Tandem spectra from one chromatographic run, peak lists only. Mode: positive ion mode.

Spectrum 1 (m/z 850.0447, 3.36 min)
         m/z          int
-------------------------
    245.9352        0.100
    271.9272        0.087
    299.9295        0.174
    319.9337        0.149
    329.9781        0.144
    335.9607        0.087
    375.1708        0.087
    543.9747        0.098
    596.0055        0.096
    675.9936        0.102
    695.9878        0.115
    808.0008        1.000
    809.0026        0.295
    850.0462        0.725

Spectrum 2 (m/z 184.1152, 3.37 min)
         m/z          int
-------------------------
     99.0733        0.139
    119.0857        0.037
    146.9971        0.139
    159.9705        0.125
    161.1024        0.270
    162.1010        0.196
    184.1144        1.000

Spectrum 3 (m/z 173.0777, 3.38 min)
         m/z          int
-------------------------
    146.0803        0.132
    150.0170        0.182
    157.1138        0.167
    173.0777        1.000

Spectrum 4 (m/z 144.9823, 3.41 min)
         m/z          int
-------------------------
    102.0903        0.161
    118.0826        0.258
    121.9662        0.612
    122.9667        0.155
    127.0708        0.230
    127.0970        0.242
    144.9806        1.000

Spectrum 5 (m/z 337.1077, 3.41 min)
         m/z          int
-------------------------
    123.0810        0.122
    169.0475        0.068
    190.9020        0.098
    203.0260        0.128
    212.0648        0.087
    221.1175        0.116
    222.0703        0.170
    222.0922        0.149
    313.2035        0.099
    317.1855        0.151
    319.2074        0.067
    321.2209        0.077
    335.1848        0.255
    337.1032        1.000

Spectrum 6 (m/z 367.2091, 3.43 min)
         m/z          int
-------------------------
     83.0868        0.074
    167.0871        0.083
    211.1412        0.081
    234.0613        0.076
    251.1254        0.398
    273.1487        0.104
    305.1826        0.087
    307.1546        0.092
    309.1657        0.161
    317.1979        0.087
    346.1780        0.072
    365.1279        0.098
    365.2005        0.172
    367.2123        1.000

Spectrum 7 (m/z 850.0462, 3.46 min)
         m/z          int
-------------------------
    177.0885        0.056
    227.1438        0.053
    227.9313        0.056
    297.1159        0.059
    299.9238        0.090
    315.9459        0.056
    452.9509        0.080
    523.9621        0.085
    563.9644        0.078
    655.9940        0.067
    675.9985        0.070
    808.0019        1.000
    809.0084        0.135
    850.0413        0.341

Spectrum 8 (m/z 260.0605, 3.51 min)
         m/z          int
-------------------------
     92.0273        0.891
    139.0755        0.128
    169.0416        1.000
    170.0301        0.115
    170.0451        0.183
    170.1650        0.046
    171.0354        0.421
    171.1386        0.131
    181.0407        0.167
    240.2334        0.167
    242.1387        0.131
    243.1255        0.145
    260.0570        0.694

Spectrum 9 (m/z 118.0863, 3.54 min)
         m/z          int
-------------------------
     98.9500        0.146
    118.0849        1.000

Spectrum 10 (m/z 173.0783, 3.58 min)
         m/z          int
-------------------------
     95.0895        0.096
    139.1175        0.149
    148.9788        0.122
    155.1091        0.214
    156.1103        0.097
    173.0800        1.000

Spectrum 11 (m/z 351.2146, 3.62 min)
         m/z          int
-------------------------
    107.0889        0.200
    137.0981        0.192
    191.0324        0.146
    191.1031        0.176
    222.0575        0.168
    231.1013        0.173
    250.0385        0.141
    279.1054        0.114
    287.0133        0.108
    287.1528        0.122
    293.1771        0.127
    346.9633        0.176
    349.2019        0.581
    351.2122        1.000

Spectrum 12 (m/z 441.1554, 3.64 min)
         m/z          int
-------------------------
     97.0658        0.200
    138.1005        0.191
    167.0710        0.173
    170.0483        0.146
    208.0671        0.221
    223.0981        0.179
    233.0851        0.249
    273.1975        0.179
    283.1843        0.161
    369.2602        0.164
    370.9095        0.164
    380.2382        0.343
    425.2562        0.155
    441.1616        1.000

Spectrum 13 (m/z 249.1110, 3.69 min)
         m/z          int
-------------------------
    115.0729        0.063
    142.1676        0.119
    163.1302        0.098
    171.0725        0.128
    179.1776        0.092
    227.0505        0.062
    231.1701        0.078
    233.1340        0.060
    240.1101        0.025
    249.1118        1.000

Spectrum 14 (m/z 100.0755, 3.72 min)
         m/z          int
-------------------------
     82.0636        0.135
    100.0751        1.000

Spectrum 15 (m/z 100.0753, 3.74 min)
         m/z          int
-------------------------
    100.0376        0.112
    100.0751        1.000
    100.1145        0.035

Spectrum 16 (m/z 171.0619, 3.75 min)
         m/z          int
-------------------------
     93.0696        0.054
    135.0854        0.169
    148.9748        0.190
    153.1301        0.287
    171.0638        1.000

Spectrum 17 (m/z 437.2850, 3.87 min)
         m/z          int
-------------------------
     89.0640        0.109
    123.0773        0.066
    165.0561        0.079
    173.0734        0.094
    177.0582        0.114
    210.0561        0.101
    223.1315        0.064
    225.1100        0.140
    324.2071        0.067
    350.2084        0.061
    377.1956        0.066
    419.2703        0.104
    420.2774        0.067
    437.2872        1.000

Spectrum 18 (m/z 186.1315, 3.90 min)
         m/z          int
-------------------------
     97.0993        0.210
     98.9896        0.190
    107.0873        0.194
    125.0945        0.791
    127.0976        0.206
    135.0840        0.411
    145.0266        0.270
    154.0614        0.210
    157.1176        0.270
    163.1139        0.851
    167.1735        0.226
    169.0865        0.238
    171.0570        0.194
    186.1316        1.000

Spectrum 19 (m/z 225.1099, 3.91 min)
         m/z          int
-------------------------
     81.0655        0.203
    147.1159        0.107
    149.0948        0.119
    163.0970        0.046
    183.0865        0.113
    207.1500        0.128
    225.1119        1.000

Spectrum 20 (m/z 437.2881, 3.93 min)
         m/z          int
-------------------------
    125.0985        0.141
    154.9435        0.084
    163.1451        0.116
    219.0341        0.097
    251.1225        0.145
    263.8726        0.089
    281.1310        0.103
    343.8131        0.084
    349.1602        0.086
    349.1847        0.092
    418.2860        0.081
    419.2729        0.104
    435.2708        0.350
    437.2871        1.000

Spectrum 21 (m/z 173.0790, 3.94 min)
         m/z          int
-------------------------
    133.0128        0.089
    143.0304        0.104
    150.0149        0.081
    158.1119        0.092
    173.0769        1.000

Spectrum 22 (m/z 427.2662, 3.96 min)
         m/z          int
-------------------------
    177.0893        0.057
    235.1309        0.050
    269.1469        0.058
    275.1324        0.056
    287.1951        0.064
    333.2191        0.061
    339.2529        0.048
    375.2567        0.048
    379.1650        0.052
    393.2259        0.054
    393.2693        0.054
    425.1848        0.048
    425.2441        0.067
    427.2662        1.000

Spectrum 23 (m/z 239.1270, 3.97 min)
         m/z          int
-------------------------
     83.0866        0.313
     95.0845        0.687
    105.0256        0.160
    123.0433        0.307
    137.0614        0.301
    163.0745        1.000
    164.0791        0.497
    165.0559        0.423
    167.1079        0.258
    181.0836        0.221
    193.0879        0.417
    195.0992        0.325
    221.0941        0.436
    229.0734        0.405

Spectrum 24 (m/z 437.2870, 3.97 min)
         m/z          int
-------------------------
    109.0630        0.050
    135.0813        0.059
    175.1115        0.068
    235.1359        0.053
    261.0872        0.054
    301.1692        0.057
    310.9948        0.059
    327.1463        0.053
    335.1862        0.063
    379.2033        0.070
    400.2483        0.053
    420.2678        0.063
    435.2694        0.078
    437.2851        1.000

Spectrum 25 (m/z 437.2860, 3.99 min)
         m/z          int
-------------------------
    159.1176        0.066
    165.1257        0.057
    205.0796        0.066
    257.0314        0.084
    303.1597        0.072
    306.6691        0.094
    316.2031        0.065
    359.2075        0.066
    384.2999        0.064
    396.2343        0.072
    419.2693        0.065
    435.2254        0.088
    435.2667        0.102
    437.2851        1.000

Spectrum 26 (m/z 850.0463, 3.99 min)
         m/z          int
-------------------------
    163.0704        0.101
    179.1099        0.097
    320.9236        0.160
    349.9887        0.100
    370.9725        0.124
    432.9440        0.094
    451.9560        0.136
    482.1503        0.092
    563.9643        0.109
    675.9594        0.134
    695.9851        0.089
    808.0015        1.000
    808.9998        0.299
    850.0527        0.267

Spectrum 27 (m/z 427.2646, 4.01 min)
         m/z          int
-------------------------
     95.0858        0.208
    115.0768        0.223
    157.1095        0.180
    175.1324        0.170
    178.1226        0.142
    180.1140        0.162
    187.1138        0.203
    228.1708        0.132
    328.2040        0.125
    393.2234        0.160
    395.2873        0.228
    425.2471        0.145
    425.3054        0.140
    427.2647        1.000

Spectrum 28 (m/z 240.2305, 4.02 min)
         m/z          int
-------------------------
     96.0896        0.200
    105.0312        0.155
    111.1138        0.205
    123.1178        0.127
    131.0270        0.162
    162.8433        0.147
    163.0767        0.715
    164.0752        0.235
    177.0917        0.182
    199.1060        0.105
    223.2079        0.100
    240.2327        1.000

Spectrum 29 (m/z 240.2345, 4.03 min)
         m/z          int
-------------------------
    105.0349        0.338
    149.0680        0.070
    153.0911        0.076
    163.0761        1.000
    164.0767        0.274
    167.1445        0.060
    170.0845        0.050
    199.0247        0.062
    225.1122        0.059
    240.2336        0.373

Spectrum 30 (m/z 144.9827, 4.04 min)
         m/z          int
-------------------------
    121.9654        0.259
    127.0424        0.054
    144.9811        1.000

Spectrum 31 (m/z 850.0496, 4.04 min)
         m/z          int
-------------------------
    174.0795        0.083
    205.0290        0.072
    207.0609        0.115
    255.0616        0.074
    359.9529        0.113
    401.2491        0.077
    451.9538        0.102
    452.9443        0.121
    472.9406        0.097
    543.9571        0.110
    675.9794        0.157
    808.0059        1.000
    809.0012        0.199
    850.0392        0.295

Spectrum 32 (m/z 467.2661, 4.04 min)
         m/z          int
-------------------------
     91.0483        0.208
    195.1732        0.138
    213.0418        0.179
    227.1299        0.325
    251.1219        0.666
    252.1326        0.284
    283.2283        0.155
    308.1150        0.199
    347.1812        0.144
    431.2511        0.173
    449.2487        0.185
    450.2699        0.141
    465.2697        0.317
    467.2604        1.000

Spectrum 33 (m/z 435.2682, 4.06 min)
         m/z          int
-------------------------
    111.0830        0.142
    121.0636        0.150
    122.0436        0.189
    133.1023        0.132
    183.0111        0.134
    209.1128        0.175
    231.1211        0.459
    241.2040        0.169
    245.1417        0.339
    290.1103        0.179
    315.2421        0.146
    401.2363        0.211
    433.2533        0.195
    435.2675        1.000

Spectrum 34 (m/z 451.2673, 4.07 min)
         m/z          int
-------------------------
    101.0263        0.264
    165.0977        0.320
    171.1035        0.356
    174.1108        0.260
    209.0783        0.240
    233.1506        0.264
    251.1248        0.356
    252.1234        0.244
    291.1657        0.320
    335.1841        0.428
    382.2666        0.240
    393.2200        0.252
    433.2043        0.256
    451.2702        1.000

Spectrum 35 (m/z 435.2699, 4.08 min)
         m/z          int
-------------------------
    118.0577        0.084
    156.0924        0.094
    182.1219        0.126
    199.0979        0.127
    201.1098        0.079
    228.1357        0.082
    231.1289        0.081
    245.1378        0.156
    289.2096        0.095
    316.1683        0.105
    372.2124        0.085
    419.2267        0.159
    433.2599        0.127
    435.2717        1.000

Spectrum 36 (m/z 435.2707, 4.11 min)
         m/z          int
-------------------------
     95.0480        0.085
    163.0701        0.112
    163.1461        0.085
    179.1411        0.085
    236.1002        0.102
    245.1377        0.114
    249.1078        0.090
    249.1493        0.111
    293.2089        0.093
    319.1628        0.126
    327.1638        0.128
    417.1805        0.086
    433.2499        0.253
    435.2706        1.000

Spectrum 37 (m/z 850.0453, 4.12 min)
         m/z          int
-------------------------
    184.0733        0.081
    191.1095        0.115
    207.0636        0.213
    241.0869        0.090
    245.9423        0.175
    248.9171        0.088
    411.9398        0.137
    472.9234        0.081
    578.3493        0.081
    675.9872        0.227
    765.9559        0.081
    807.9981        1.000
    809.0067        0.287
    850.0457        0.324

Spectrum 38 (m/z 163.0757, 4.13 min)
         m/z          int
-------------------------
    100.0773        1.000
    105.0269        0.219
    131.0456        0.809

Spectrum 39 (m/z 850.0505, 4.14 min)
         m/z          int
-------------------------
    209.0812        0.081
    210.0915        0.109
    247.9380        0.093
    299.9294        0.078
    319.9377        0.085
    489.1846        0.080
    489.2915        0.071
    543.9601        0.135
    556.0927        0.070
    675.9860        0.141
    807.9990        1.000
    809.0163        0.156
    809.9932        0.147
    850.0402        0.270

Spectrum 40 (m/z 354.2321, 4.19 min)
         m/z          int
-------------------------
    125.0905        0.130
    150.1341        0.176
    203.1362        0.119
    221.1411        0.136
    230.1370        0.181
    249.0930        0.187
    273.1926        0.159
    321.2032        0.139
    329.2013        0.139
    336.2582        0.122
    352.1764        0.116
    352.2224        0.190
    352.2592        0.139
    354.2359        1.000

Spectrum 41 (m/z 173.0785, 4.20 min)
         m/z          int
-------------------------
    109.0949        0.024
    150.0221        0.093
    173.0772        1.000

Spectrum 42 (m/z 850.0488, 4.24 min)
         m/z          int
-------------------------
     81.0330        0.062
    142.0933        0.047
    191.0688        0.046
    233.0791        0.054
    420.9819        0.047
    523.2606        0.059
    563.9613        0.071
    583.9701        0.071
    655.9799        0.053
    675.9852        0.217
    795.9505        0.058
    807.9998        1.000
    808.9992        0.164
    850.0479        0.526

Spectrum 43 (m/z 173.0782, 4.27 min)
         m/z          int
-------------------------
     94.0776        0.139
     99.0081        0.096
    109.9665        0.023
    150.0185        0.100
    155.1035        0.121
    173.0795        1.000

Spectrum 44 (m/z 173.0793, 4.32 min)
         m/z          int
-------------------------
    114.0910        0.114
    124.0894        0.105
    156.1012        0.046
    173.0798        1.000

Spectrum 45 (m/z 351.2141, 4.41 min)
         m/z          int
-------------------------
     95.0844        0.125
     99.0850        0.163
     99.1208        0.142
    181.1280        0.175
    229.0688        0.130
    235.0510        0.187
    263.1599        0.147
    279.1218        0.097
    327.1089        0.113
    332.2201        0.121
    334.2290        0.111
    349.1739        0.123
    349.2355        0.161
    351.2126        1.000

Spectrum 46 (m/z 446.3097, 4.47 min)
         m/z          int
-------------------------
     97.0632        0.186
    150.0965        0.218
    156.0737        1.000
    183.0337        0.281
    206.0501        0.302
    207.1443        0.172
    237.1152        0.228
    238.1914        0.228
    240.0927        0.197
    264.1547        0.172
    273.1696        0.214
    312.2256        0.168
    393.2645        0.253
    412.2217        0.207

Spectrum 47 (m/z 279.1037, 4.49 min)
         m/z          int
-------------------------
     91.0494        0.361
     95.0466        0.492
    149.0237        0.475
    173.0338        0.410
    178.0838        0.475
    191.0872        0.713
    201.0378        0.451
    215.1283        0.672
    219.0796        0.664
    244.0830        0.394
    252.1875        0.262
    261.2365        1.000
    263.0832        0.516
    263.2429        0.279

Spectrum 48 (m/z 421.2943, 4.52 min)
         m/z          int
-------------------------
    101.0607        0.060
    181.1228        0.076
    184.0770        0.044
    193.1291        0.039
    211.1381        0.035
    277.1077        0.051
    301.9700        0.049
    308.2536        0.057
    311.1788        0.055
    397.1295        0.040
    403.2879        0.068
    419.2335        0.049
    419.2788        0.110
    421.2914        1.000

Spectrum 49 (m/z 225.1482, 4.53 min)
         m/z          int
-------------------------
     91.0509        0.638
    141.9605        0.552
    182.0862        0.517
    191.1452        0.466
    209.1495        0.284
    209.1915        0.431
    225.1515        1.000

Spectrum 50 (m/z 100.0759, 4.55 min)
         m/z          int
-------------------------
    100.0757        1.000
    100.3056        0.049

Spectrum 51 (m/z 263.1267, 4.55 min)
         m/z          int
-------------------------
    109.0634        0.127
    145.0146        0.042
    175.0924        0.106
    189.0897        0.134
    204.1797        0.076
    245.2115        0.070
    247.1714        0.102
    261.1287        0.097
    263.1228        1.000

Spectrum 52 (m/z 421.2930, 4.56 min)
         m/z          int
-------------------------
    157.0883        0.101
    172.1408        0.096
    179.0721        0.083
    186.1513        0.081
    195.1212        0.078
    225.1248        0.098
    249.1428        0.075
    283.1194        0.102
    285.1775        0.089
    339.1685        0.105
    355.0999        0.078
    385.2622        0.092
    403.2768        0.111
    421.2937        1.000

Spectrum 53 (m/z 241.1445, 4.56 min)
         m/z          int
-------------------------
     92.0579        0.259
    139.1067        0.245
    151.1549        0.213
    194.1741        0.085
    194.9671        0.213
    204.0708        0.170
    205.1888        0.128
    213.1123        0.124
    226.2277        0.181
    227.1293        0.195
    228.1365        0.280
    234.0464        0.096
    239.0853        0.096
    241.1474        1.000

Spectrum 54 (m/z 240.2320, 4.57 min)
         m/z          int
-------------------------
    139.1377        0.126
    167.1483        0.123
    177.1161        0.130
    203.0208        0.078
    205.1935        0.089
    221.1655        0.130
    223.0795        0.066
    224.2122        0.078
    227.1337        0.110
    240.2286        1.000

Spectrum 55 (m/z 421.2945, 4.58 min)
         m/z          int
-------------------------
     85.0612        0.157
    161.0919        0.217
    240.2350        0.238
    250.1010        0.120
    255.2365        0.130
    266.1347        0.135
    276.1990        0.145
    305.1661        0.163
    387.0141        0.181
    403.2799        0.123
    403.3284        0.126
    419.2016        0.160
    419.2879        0.346
    421.3001        1.000

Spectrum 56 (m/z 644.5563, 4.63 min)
         m/z          int
-------------------------
    143.0809        0.060
    191.0710        0.059
    223.9054        0.063
    240.2342        1.000
    241.2397        0.193
    305.1455        0.075
    337.0969        0.060
    343.2943        0.957
    344.3009        0.294
    357.1965        0.079
    365.2751        0.181
    367.1749        0.071
    417.1448        0.086
    569.3425        0.083

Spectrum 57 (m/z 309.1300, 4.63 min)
         m/z          int
-------------------------
    103.0415        0.137
    115.0749        0.132
    261.1758        0.165
    276.2099        0.053
    277.2101        0.071
    293.2107        0.102
    303.1783        0.163
    307.1838        0.198
    307.2767        0.104
    309.1269        1.000

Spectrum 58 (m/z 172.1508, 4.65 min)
         m/z          int
-------------------------
    111.0795        0.137
    126.1033        0.245
    142.1226        0.382
    172.1490        1.000

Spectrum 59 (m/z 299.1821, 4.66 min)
         m/z          int
-------------------------
     85.0622        0.117
    165.0872        0.099
    169.1264        0.174
    193.1568        0.120
    229.1954        0.117
    239.1256        0.117
    239.2463        0.126
    244.2066        0.101
    245.2226        0.113
    257.2460        0.264
    263.1617        0.107
    276.2679        0.115
    297.2404        0.107
    299.1809        1.000

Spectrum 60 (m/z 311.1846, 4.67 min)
         m/z          int
-------------------------
     99.0814        0.312
    113.0922        0.227
    169.1965        0.160
    173.1362        0.376
    183.2148        0.280
    273.2633        0.245
    275.2075        0.202
    282.1013        0.177
    295.2345        0.163
    311.1841        1.000

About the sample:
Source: Homo sapiens
MS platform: maXis
Preparation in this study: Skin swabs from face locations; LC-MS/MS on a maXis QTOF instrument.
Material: facial skin swab
Time: day 14, 88 hours after use
Treatment: Colgate facial cleanser
Title: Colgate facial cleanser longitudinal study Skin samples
